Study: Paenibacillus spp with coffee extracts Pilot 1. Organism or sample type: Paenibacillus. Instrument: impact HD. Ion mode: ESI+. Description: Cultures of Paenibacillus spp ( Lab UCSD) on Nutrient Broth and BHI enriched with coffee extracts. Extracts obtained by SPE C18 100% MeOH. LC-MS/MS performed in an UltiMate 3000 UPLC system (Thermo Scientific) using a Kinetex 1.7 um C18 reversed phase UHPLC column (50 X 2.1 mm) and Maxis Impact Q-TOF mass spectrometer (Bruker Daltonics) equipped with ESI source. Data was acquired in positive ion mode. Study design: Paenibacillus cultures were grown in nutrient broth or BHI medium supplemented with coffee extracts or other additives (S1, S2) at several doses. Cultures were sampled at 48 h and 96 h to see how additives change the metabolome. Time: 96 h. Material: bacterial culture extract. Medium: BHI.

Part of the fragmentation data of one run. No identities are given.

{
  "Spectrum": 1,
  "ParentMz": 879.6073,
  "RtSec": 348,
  "msms": [[857.563,4],[858.568,3],[876.577,1],[877.081,1],[877.576,1],[879.607,100]]
}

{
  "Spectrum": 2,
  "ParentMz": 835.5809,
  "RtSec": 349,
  "msms": [[835.581,100]]
}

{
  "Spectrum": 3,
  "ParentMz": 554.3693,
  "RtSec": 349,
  "msms": [[553.346,1],[554.369,100]]
}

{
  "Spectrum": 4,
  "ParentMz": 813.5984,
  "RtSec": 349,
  "msms": [[97.026,4],[99.042,27],[101.058,4],[115.040,19],[117.056,13],[157.093,100],[158.097,12],[159.109,3],[175.106,8],[215.141,12],[233.155,3],[773.504,3],[774.003,4],[781.515,3],[809.565,4],[810.557,15],[811.038,6],[811.568,4]]
}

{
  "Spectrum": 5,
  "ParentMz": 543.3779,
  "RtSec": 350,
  "msms": [[115.039,13],[117.056,100],[157.093,13],[175.107,59],[233.155,36],[255.139,15],[313.185,35],[331.196,24],[371.230,21],[389.241,56],[390.245,16],[429.276,24],[447.287,50],[448.289,13],[487.319,22],[502.327,20],[502.827,20],[505.332,32]]
}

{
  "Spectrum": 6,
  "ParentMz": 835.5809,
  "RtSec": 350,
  "msms": [[835.581,100]]
}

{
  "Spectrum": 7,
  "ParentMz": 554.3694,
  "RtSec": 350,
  "msms": [[553.353,1],[554.369,100]]
}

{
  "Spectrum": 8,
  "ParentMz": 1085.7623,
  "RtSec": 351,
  "msms": [[1083.741,1],[1085.762,100]]
}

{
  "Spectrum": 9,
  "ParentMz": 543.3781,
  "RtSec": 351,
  "msms": [[80.989,19],[117.056,100],[175.106,67],[233.155,34],[255.139,16],[313.184,41],[331.196,30],[371.229,28],[389.242,69],[390.243,17],[429.275,30],[447.286,56],[448.293,19],[487.324,18],[502.324,60],[502.826,37],[503.321,17],[505.335,49]]
}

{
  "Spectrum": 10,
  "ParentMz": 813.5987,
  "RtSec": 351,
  "msms": [[99.042,28],[101.058,6],[115.040,23],[117.056,14],[157.093,100],[158.096,16],[159.109,6],[175.105,7],[215.141,13],[233.155,5],[729.472,10],[773.502,10],[774.003,9],[774.497,5],[810.540,44],[811.037,45],[811.541,20],[812.043,7]]
}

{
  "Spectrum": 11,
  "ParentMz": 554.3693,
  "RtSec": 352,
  "msms": [[553.359,1],[553.861,1],[554.370,100]]
}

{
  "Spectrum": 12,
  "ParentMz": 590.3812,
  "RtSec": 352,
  "msms": [[131.037,2],[546.353,2],[546.857,2],[553.360,2],[554.369,78],[554.872,38],[555.373,13],[555.874,3],[588.381,2],[590.381,100]]
}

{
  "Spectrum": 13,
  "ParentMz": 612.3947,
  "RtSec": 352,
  "msms": [[117.020,1],[554.369,2],[554.870,1],[568.366,1],[568.865,1],[569.372,1],[576.385,1],[576.883,1],[583.391,5],[583.893,2],[584.393,1],[610.397,1],[612.394,100]]
}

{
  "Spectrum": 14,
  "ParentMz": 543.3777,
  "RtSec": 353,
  "msms": [[80.989,14],[117.056,71],[175.107,41],[228.962,21],[233.153,20],[255.140,14],[313.185,38],[331.196,27],[371.231,18],[389.242,62],[447.286,66],[448.293,25],[487.320,16],[502.325,100],[502.826,83],[503.324,28],[505.333,32],[525.324,14]]
}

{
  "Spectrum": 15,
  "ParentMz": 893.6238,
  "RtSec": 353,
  "msms": [[893.623,100]]
}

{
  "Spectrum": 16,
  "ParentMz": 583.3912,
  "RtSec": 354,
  "msms": [[117.056,1],[546.353,1],[554.370,5],[554.872,2],[555.372,1],[583.391,100]]
}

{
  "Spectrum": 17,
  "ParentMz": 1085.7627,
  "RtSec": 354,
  "msms": [[1083.744,8],[1085.763,100]]
}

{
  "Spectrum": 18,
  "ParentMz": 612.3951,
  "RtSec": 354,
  "msms": [[117.019,1],[117.057,1],[228.964,1],[554.371,1],[554.869,1],[575.378,2],[575.879,1],[576.381,1],[583.392,12],[583.892,8],[584.392,2],[584.897,1],[586.692,1],[610.400,2],[612.395,100]]
}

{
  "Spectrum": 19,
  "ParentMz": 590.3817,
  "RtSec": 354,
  "msms": [[117.056,1],[553.364,6],[553.863,3],[554.369,53],[554.871,28],[555.373,9],[555.875,2],[587.034,3],[587.366,2],[587.704,1],[588.384,9],[590.381,100]]
}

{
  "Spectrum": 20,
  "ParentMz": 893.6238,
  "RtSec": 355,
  "msms": [[893.623,100]]
}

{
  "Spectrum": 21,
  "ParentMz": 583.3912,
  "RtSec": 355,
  "msms": [[554.370,1],[583.391,100]]
}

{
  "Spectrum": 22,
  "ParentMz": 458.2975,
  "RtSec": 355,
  "msms": [[437.274,1],[437.775,1],[458.297,100]]
}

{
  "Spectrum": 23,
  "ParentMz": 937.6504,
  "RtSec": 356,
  "msms": [[915.606,1],[916.609,1],[937.650,100]]
}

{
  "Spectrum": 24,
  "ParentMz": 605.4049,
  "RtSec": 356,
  "msms": [[117.056,1],[458.299,1],[520.262,1],[571.344,1],[575.376,2],[575.878,1],[576.378,1],[583.385,1],[594.382,5],[594.885,3],[595.386,1],[601.373,1],[601.873,2],[602.043,1],[602.375,3],[602.879,1],[603.407,2],[605.404,100]]
}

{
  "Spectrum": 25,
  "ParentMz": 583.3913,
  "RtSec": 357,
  "msms": [[582.366,1],[582.870,1],[583.391,100]]
}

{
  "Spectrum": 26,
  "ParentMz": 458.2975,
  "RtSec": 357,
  "msms": [[437.273,1],[437.775,1],[458.297,100]]
}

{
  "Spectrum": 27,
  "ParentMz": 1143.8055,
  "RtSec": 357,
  "msms": [[1143.804,100]]
}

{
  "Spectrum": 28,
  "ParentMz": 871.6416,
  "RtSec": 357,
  "msms": [[81.028,3],[97.027,3],[99.042,29],[101.058,4],[115.040,16],[117.056,8],[157.093,100],[158.097,12],[159.110,3],[175.107,6],[215.141,10],[216.145,2],[233.153,4],[689.932,2],[868.566,9],[869.067,9],[869.562,5],[870.061,2]]
}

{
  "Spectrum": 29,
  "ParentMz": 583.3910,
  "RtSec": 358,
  "msms": [[582.375,1],[583.391,100]]
}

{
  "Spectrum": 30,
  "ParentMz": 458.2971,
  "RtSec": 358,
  "msms": [[437.274,1],[437.774,1],[458.297,100]]
}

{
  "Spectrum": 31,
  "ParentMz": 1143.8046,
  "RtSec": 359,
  "msms": [[1141.782,1],[1143.804,100]]
}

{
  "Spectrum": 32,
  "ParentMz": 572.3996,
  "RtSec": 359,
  "msms": [[80.990,18],[117.056,100],[175.106,74],[233.155,49],[255.138,19],[313.186,40],[331.197,38],[371.231,28],[389.242,68],[390.243,19],[429.275,24],[447.287,58],[458.294,23],[458.800,18],[505.331,43],[531.350,54],[531.850,44],[563.378,34]]
}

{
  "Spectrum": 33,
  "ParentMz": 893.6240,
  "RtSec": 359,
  "msms": [[893.624,100]]
}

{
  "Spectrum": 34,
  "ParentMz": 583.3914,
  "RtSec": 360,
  "msms": [[582.381,1],[582.884,1],[583.391,100]]
}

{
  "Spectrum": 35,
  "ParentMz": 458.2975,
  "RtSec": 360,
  "msms": [[437.271,2],[437.774,1],[458.297,100]]
}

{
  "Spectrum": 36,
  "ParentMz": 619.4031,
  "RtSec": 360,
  "msms": [[477.984,2],[540.004,7],[558.017,2],[575.377,3],[575.879,3],[583.391,96],[583.894,50],[584.395,15],[584.896,3],[617.405,4],[619.402,100]]
}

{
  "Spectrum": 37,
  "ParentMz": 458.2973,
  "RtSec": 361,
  "msms": [[437.277,1],[437.776,1],[458.297,100]]
}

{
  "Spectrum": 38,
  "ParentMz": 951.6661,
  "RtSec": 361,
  "msms": [[893.621,2],[894.625,1],[951.665,100]]
}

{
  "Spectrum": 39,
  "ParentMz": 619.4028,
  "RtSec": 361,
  "msms": [[477.985,3],[540.003,9],[558.016,3],[575.375,3],[575.877,3],[582.385,4],[582.885,2],[583.391,87],[583.893,47],[584.394,14],[584.894,4],[617.405,10],[619.402,100]]
}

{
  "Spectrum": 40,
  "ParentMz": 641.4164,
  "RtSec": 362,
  "msms": [[117.019,1],[157.093,1],[228.962,1],[583.391,3],[583.891,1],[597.389,1],[597.889,1],[598.396,1],[604.397,2],[604.900,1],[605.397,1],[612.412,13],[612.914,6],[613.413,2],[613.919,1],[620.725,1],[639.418,2],[641.415,100]]
}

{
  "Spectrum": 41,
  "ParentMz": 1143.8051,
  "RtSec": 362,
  "msms": [[1141.789,6],[1143.803,100]]
}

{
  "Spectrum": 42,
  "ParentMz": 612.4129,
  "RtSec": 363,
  "msms": [[583.390,2],[583.894,1],[612.413,100]]
}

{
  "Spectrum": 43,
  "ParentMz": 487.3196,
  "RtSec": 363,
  "msms": [[466.296,1],[466.795,1],[487.319,100]]
}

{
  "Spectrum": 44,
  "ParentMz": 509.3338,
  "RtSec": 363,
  "msms": [[488.310,1],[488.812,1],[498.312,1],[509.333,100]]
}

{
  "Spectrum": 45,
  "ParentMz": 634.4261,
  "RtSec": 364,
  "msms": [[117.057,1],[131.038,1],[175.105,1],[487.321,1],[600.364,1],[604.396,2],[604.899,1],[606.388,1],[623.407,3],[623.904,2],[624.407,1],[630.894,4],[631.067,1],[631.399,5],[631.739,1],[631.901,1],[632.035,1],[634.426,100]]
}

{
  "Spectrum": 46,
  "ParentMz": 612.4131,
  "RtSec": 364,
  "msms": [[611.390,1],[611.892,1],[612.413,100]]
}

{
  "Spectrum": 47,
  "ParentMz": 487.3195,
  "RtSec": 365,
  "msms": [[466.295,1],[466.796,1],[487.319,100]]
}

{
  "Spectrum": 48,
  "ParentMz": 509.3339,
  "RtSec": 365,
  "msms": [[157.092,1],[487.318,1],[488.310,1],[488.809,1],[498.808,1],[509.333,100]]
}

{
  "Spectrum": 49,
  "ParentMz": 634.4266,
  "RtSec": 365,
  "msms": [[117.055,1],[131.037,1],[175.105,1],[487.322,2],[487.823,1],[600.869,1],[604.399,2],[604.899,2],[623.404,6],[623.907,4],[624.407,1],[630.897,2],[631.071,2],[631.402,3],[631.695,1],[632.038,1],[632.368,1],[634.427,100]]
}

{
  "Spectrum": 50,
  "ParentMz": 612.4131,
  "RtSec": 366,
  "msms": [[611.396,1],[611.900,1],[612.413,100]]
}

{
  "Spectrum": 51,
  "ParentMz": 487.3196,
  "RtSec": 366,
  "msms": [[466.295,1],[466.798,1],[487.319,100]]
}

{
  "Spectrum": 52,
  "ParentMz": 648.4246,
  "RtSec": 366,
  "msms": [[604.397,4],[604.899,3],[612.413,100],[612.914,58],[613.416,17],[613.919,4],[645.408,2],[645.747,2],[646.423,3],[646.710,3],[648.424,86]]
}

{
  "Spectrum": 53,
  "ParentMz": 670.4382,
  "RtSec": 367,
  "msms": [[117.020,1],[157.093,1],[487.320,1],[604.400,1],[612.412,3],[612.914,2],[613.417,1],[626.410,3],[626.911,3],[627.416,1],[634.426,4],[634.929,3],[635.431,1],[641.435,2],[641.936,1],[667.397,1],[668.442,2],[670.438,100]]
}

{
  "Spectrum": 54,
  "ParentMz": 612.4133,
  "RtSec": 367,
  "msms": [[611.403,1],[611.905,1],[612.413,100]]
}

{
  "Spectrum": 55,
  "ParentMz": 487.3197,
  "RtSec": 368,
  "msms": [[466.295,1],[466.797,1],[487.319,100]]
}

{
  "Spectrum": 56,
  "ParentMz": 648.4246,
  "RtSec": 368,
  "msms": [[604.395,3],[604.896,2],[612.413,100],[612.914,58],[613.416,19],[613.919,4],[645.409,2],[646.426,5],[648.424,88]]
}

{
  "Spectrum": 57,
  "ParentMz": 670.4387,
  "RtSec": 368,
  "msms": [[117.020,1],[228.963,1],[487.321,1],[487.818,1],[604.396,1],[612.412,3],[612.914,2],[626.411,3],[626.915,2],[627.416,1],[633.429,1],[634.425,2],[634.926,1],[641.436,4],[641.934,2],[642.442,1],[668.438,2],[670.438,100]]
}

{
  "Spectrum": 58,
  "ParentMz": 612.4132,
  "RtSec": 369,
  "msms": [[611.404,2],[611.906,1],[612.413,100]]
}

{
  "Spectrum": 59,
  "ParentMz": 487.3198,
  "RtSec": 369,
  "msms": [[466.295,1],[466.798,1],[487.319,100]]
}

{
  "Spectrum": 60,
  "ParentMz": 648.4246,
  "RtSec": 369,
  "msms": [[604.399,4],[604.897,3],[611.403,2],[611.906,2],[612.412,100],[612.915,60],[613.416,19],[613.917,5],[646.426,9],[648.424,86]]
}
